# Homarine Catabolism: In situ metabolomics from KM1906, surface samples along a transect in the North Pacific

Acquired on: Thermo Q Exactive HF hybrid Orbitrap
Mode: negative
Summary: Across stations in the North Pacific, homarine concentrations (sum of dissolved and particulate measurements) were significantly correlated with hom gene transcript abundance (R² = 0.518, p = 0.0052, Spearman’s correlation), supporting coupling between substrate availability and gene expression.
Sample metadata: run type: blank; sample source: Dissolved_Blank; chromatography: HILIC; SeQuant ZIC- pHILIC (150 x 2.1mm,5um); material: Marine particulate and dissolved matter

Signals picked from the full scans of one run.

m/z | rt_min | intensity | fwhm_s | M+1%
143.070 | 11.02 | 5.6e4 | 4 | -
227.077 | 11.04 | 1.1e5 | 10 | -
112.998 | 11.04 | 7.4e4 | 9 | -
74.024 | 11.04 | 6.9e4 | 19 | -
196.936 | 11.05 | 1.1e5 | 43 | -
135.035 | 11.07 | 8.1e4 | 38 | -
204.913 | 11.07 | 5.9e4 | 8 | -
144.975 | 11.08 | 1.6e5 | 42 | -
114.019 | 11.08 | 1.0e5 | 3 | -
61.027 | 11.08 | 8.0e4 | 26 | -
115.003 | 11.08 | 5.7e4 | 17 | -
61.036 | 11.10 | 8.3e4 | 11 | -
283.630 | 11.10 | 8.1e4 | 30 | -
192.029 | 11.10 | 7.1e4 | 13 | -
256.914 | 11.13 | 1.2e5 | 38 | -
61.969 | 11.13 | 8.4e4 | 8 | -
95.028 | 11.13 | 8.1e4 | 24 | -
212.235 | 11.15 | 2.8e5 | 18 | -
212.132 | 11.16 | 1.8e5 | 77 | -
316.880 | 11.16 | 6.9e4 | 14 | -
94.931 | 11.18 | 1.1e5 | 17 | -
95.024 | 11.18 | 8.3e4 | 9 | -
114.019 | 11.18 | 7.2e4 | 9 | -
63.961 | 11.18 | 6.7e4 | 20 | -
298.914 | 11.18 | 6.0e4 | 23 | -
294.888 | 11.19 | 1.1e5 | 130 | -
169.123 | 11.19 | 7.3e4 | 9 | -
61.115 | 11.21 | 2.6e5 | 12 | -
212.875 | 11.21 | 1.9e5 | 26 | -
212.016 | 11.21 | 1.6e5 | 49 | -
147.067 | 11.21 | 6.6e4 | 7 | -
156.951 | 11.24 | 7.9e4 | 29 | -
234.921 | 11.31 | 2.9e5 | 92 | -
143.070 | 11.31 | 6.1e4 | 6 | -
175.954 | 11.31 | 5.7e4 | 16 | -
90.009 | 11.32 | 6.4e4 | 7 | -
286.912 | 11.34 | 7.1e4 | 7 | -
157.988 | 11.34 | 6.9e4 | 18 | -
314.874 | 11.34 | 6.8e4 | 7 | -
183.102 | 11.34 | 6.0e4 | 12 | -
133.051 | 11.35 | 9.2e4 | 26 | -
124.050 | 11.35 | 7.7e4 | 15 | -
212.131 | 11.37 | 1.4e5 | 7 | -
235.121 | 11.37 | 1.2e5 | 25 | -
215.083 | 11.40 | 5.3e4 | 9 | -
78.966 | 11.42 | 1.5e5 | 86 | -
313.931 | 11.43 | 2.2e5 | 84 | -
429.018 | 11.43 | 1.5e5 | 12 | -
525.006 | 11.45 | 1.3e5 | 9 | -
568.970 | 11.45 | 9.9e4 | 10 | -
173.045 | 11.45 | 9.3e4 | 23 | -
200.944 | 11.45 | 6.3e4 | 7 | -
65.997 | 11.45 | 5.0e4 | 5 | -
212.017 | 11.46 | 1.4e5 | 21 | -
432.990 | 11.46 | 1.3e5 | 16 | -
72.992 | 11.46 | 8.2e4 | 26 | -
101.023 | 11.46 | 7.7e4 | 20 | -
97.040 | 11.46 | 5.1e4 | 7 | -
395.005 | 11.48 | 1.7e5 | 12 | -
195.905 | 11.48 | 6.2e4 | 14 | -
65.013 | 11.49 | 2.9e5 | 6 | -
150.066 | 11.49 | 1.2e5 | 10 | -
139.031 | 11.49 | 1.2e5 | 16 | -
186.078 | 11.49 | 1.1e5 | 11 | -
175.061 | 11.49 | 1.1e5 | 11 | -
107.024 | 11.49 | 8.4e4 | 11 | -
350.044 | 11.49 | 8.1e4 | 15 | -
130.040 | 11.51 | 1.2e5 | 22 | -
93.017 | 11.52 | 7.4e4 | 6 | -
61.027 | 11.52 | 6.7e4 | 16 | -
99.044 | 11.52 | 5.7e4 | 7 | -
77.968 | 11.54 | 1.5e5 | 36 | -
75.008 | 11.55 | 2.8e5 | 143 | -
61.036 | 11.57 | 8.1e4 | 15 | -
173.961 | 11.59 | 7.7e4 | 20 | -
414.876 | 11.59 | 6.4e4 | 11 | -
96.008 | 11.59 | 5.4e4 | 12 | -
146.097 | 11.59 | 5.4e4 | 12 | -
145.051 | 11.60 | 3.0e5 | 4 | -
136.051 | 11.60 | 2.4e5 | 8 | -
92.024 | 11.60 | 2.1e5 | 5 | -
227.080 | 11.60 | 1.1e5 | 15 | -
150.937 | 11.60 | 1.0e5 | 92 | -
111.055 | 11.60 | 5.9e4 | 8 | -
129.055 | 11.62 | 9.6e4 | 48 | -
161.045 | 11.66 | 1.2e5 | 34 | -
370.869 | 11.68 | 2.1e5 | 135 | -
117.091 | 11.68 | 1.5e5 | 47 | -
341.109 | 11.68 | 7.9e4 | 20 | -
104.034 | 11.69 | 1.8e5 | 14 | -
293.891 | 11.69 | 1.4e5 | 100 | -
86.024 | 11.69 | 1.2e5 | 27 | -
94.997 | 11.69 | 4.5e4 | 7 | -
87.008 | 11.71 | 6.3e4 | 7 | -
175.954 | 11.73 | 5.5e4 | 11 | -
406.868 | 11.73 | 5.4e4 | 14 | -
311.902 | 11.74 | 2.5e5 | 150 | -
94.931 | 11.76 | 1.0e5 | 15 | -
96.984 | 11.77 | 2.5e5 | 221 | -
216.921 | 11.77 | 1.8e5 | 34 | -
212.240 | 11.77 | 1.2e5 | 7 | -
204.913 | 11.77 | 8.6e4 | 42 | -
61.969 | 11.77 | 7.8e4 | 8 | -
145.051 | 11.79 | 2.9e5 | 10 | -
163.062 | 11.79 | 1.9e5 | 20 | -
122.035 | 11.79 | 1.7e5 | 7 | -
134.035 | 11.79 | 1.7e5 | 13 | -
82.040 | 11.79 | 1.5e5 | 32 | -
131.035 | 11.79 | 1.5e5 | 9 | -
162.066 | 11.79 | 1.2e5 | 8 | -
88.003 | 11.79 | 9.3e4 | 22 | -
147.067 | 11.79 | 7.9e4 | 11 | -
222.926 | 11.79 | 7.6e4 | 7 | -
177.077 | 11.79 | 7.5e4 | 7 | -
91.029 | 11.80 | 3.2e5 | 6 | -
65.013 | 11.80 | 3.0e5 | 5 | -
68.013 | 11.80 | 2.3e5 | 5 | -
92.024 | 11.80 | 2.0e5 | 5 | -
82.029 | 11.80 | 1.7e5 | 6 | -
101.023 | 11.80 | 8.5e4 | 21 | -
298.913 | 11.80 | 7.3e4 | 5 | -
254.907 | 11.82 | 1.1e5 | 188 | -
74.024 | 11.82 | 1.0e5 | 32 | -
178.962 | 11.84 | 8.9e4 | 18 | -
212.235 | 11.85 | 3.0e5 | 6 | -
95.028 | 11.85 | 8.6e4 | 18 | -
256.236 | 11.85 | 7.3e4 | 31 | -
78.966 | 11.87 | 1.4e5 | 32 | -
152.034 | 11.87 | 9.6e4 | 74 | -
156.951 | 11.87 | 7.7e4 | 15 | -
199.018 | 11.87 | 6.4e4 | 5 | -
117.018 | 11.90 | 8.2e4 | 10 | -
87.008 | 11.90 | 7.0e4 | 8 | -
394.859 | 11.91 | 8.3e4 | 11 | -
61.036 | 11.91 | 7.6e4 | 10 | -
112.998 | 11.93 | 5.6e4 | 5 | -
61.027 | 11.95 | 8.0e4 | 6 | -
146.045 | 11.95 | 7.7e4 | 16 | -
229.017 | 11.96 | 2.2e5 | 18 | -
159.067 | 11.98 | 1.3e5 | 18 | -
111.055 | 11.98 | 1.0e5 | 11 | -
268.908 | 11.98 | 9.7e4 | 33 | -
322.886 | 11.99 | 1.6e5 | 39 | -
181.013 | 11.99 | 1.2e5 | 23 | -
222.926 | 11.99 | 8.0e4 | 21 | -
61.036 | 11.99 | 7.6e4 | 10 | -
107.043 | 12.01 | 7.0e4 | 6 | -
63.961 | 12.01 | 5.5e4 | 14 | -
262.908 | 12.04 | 1.2e5 | 37 | -
114.019 | 12.04 | 5.4e4 | 11 | -
61.115 | 12.05 | 2.3e5 | 6 | -
212.876 | 12.05 | 1.9e5 | 8 | -
71.013 | 12.05 | 7.4e4 | 32 | -
166.014 | 12.07 | 2.8e5 | 18 | -
96.969 | 12.07 | 7.9e4 | 11 | -
283.630 | 12.07 | 7.8e4 | 31 | -
115.003 | 12.07 | 5.7e4 | 5 | -
61.017 | 12.09 | 2.1e5 | 4 | -
227.080 | 12.09 | 1.2e5 | 47 | -
143.070 | 12.10 | 6.1e4 | 13 | -
220.976 | 12.12 | 1.2e5 | 20 | -
334.896 | 12.12 | 5.2e4 | 7 | -
124.056 | 12.12 | 4.5e4 | 16 | -
184.967 | 12.15 | 1.0e5 | 19 | -
137.035 | 12.15 | 7.0e4 | 15 | -
146.024 | 12.15 | 4.4e4 | 16 | -
222.915 | 12.16 | 2.1e5 | 42 | -
122.024 | 12.16 | 1.2e5 | 17 | -
132.029 | 12.16 | 1.1e5 | 15 | -
178.962 | 12.16 | 8.2e4 | 6 | -
156.951 | 12.16 | 7.2e4 | 13 | -
165.040 | 12.16 | 6.0e4 | 6 | -
186.078 | 12.18 | 6.7e4 | 5 | -
92.024 | 12.19 | 1.9e5 | 7 | -
122.035 | 12.19 | 8.0e4 | 7 | -
88.003 | 12.19 | 7.3e4 | 7 | -
200.944 | 12.21 | 1.1e5 | 51 | -
436.858 | 12.21 | 9.7e4 | 38 | -
173.082 | 12.21 | 5.4e4 | 8 | -
406.869 | 12.23 | 9.0e4 | 23 | -
61.037 | 12.23 | 7.6e4 | 24 | -
111.055 | 12.24 | 8.8e4 | 7 | -
61.115 | 12.27 | 2.1e5 | 7 | -
294.904 | 12.27 | 1.5e5 | 27 | -
101.023 | 12.27 | 8.0e4 | 32 | -
204.913 | 12.27 | 8.0e4 | 18 | -
61.027 | 12.30 | 7.7e4 | 14 | -
131.035 | 12.32 | 2.2e5 | 4 | -
120.056 | 12.32 | 2.1e5 | 9 | -
157.051 | 12.32 | 1.4e5 | 17 | -
414.876 | 12.33 | 8.0e4 | 35 | -
146.097 | 12.33 | 7.6e4 | 13 | -
208.934 | 12.33 | 5.8e4 | 7 | -
235.121 | 12.35 | 9.9e4 | 91 | -
215.082 | 12.35 | 6.7e4 | 10 | -
135.035 | 12.38 | 7.4e4 | 30 | -
227.082 | 12.40 | 1.0e5 | 9 | -
162.066 | 12.40 | 6.5e4 | 6 | -
147.029 | 12.43 | 1.3e5 | 19 | -
415.124 | 12.43 | 8.2e4 | 16 | -
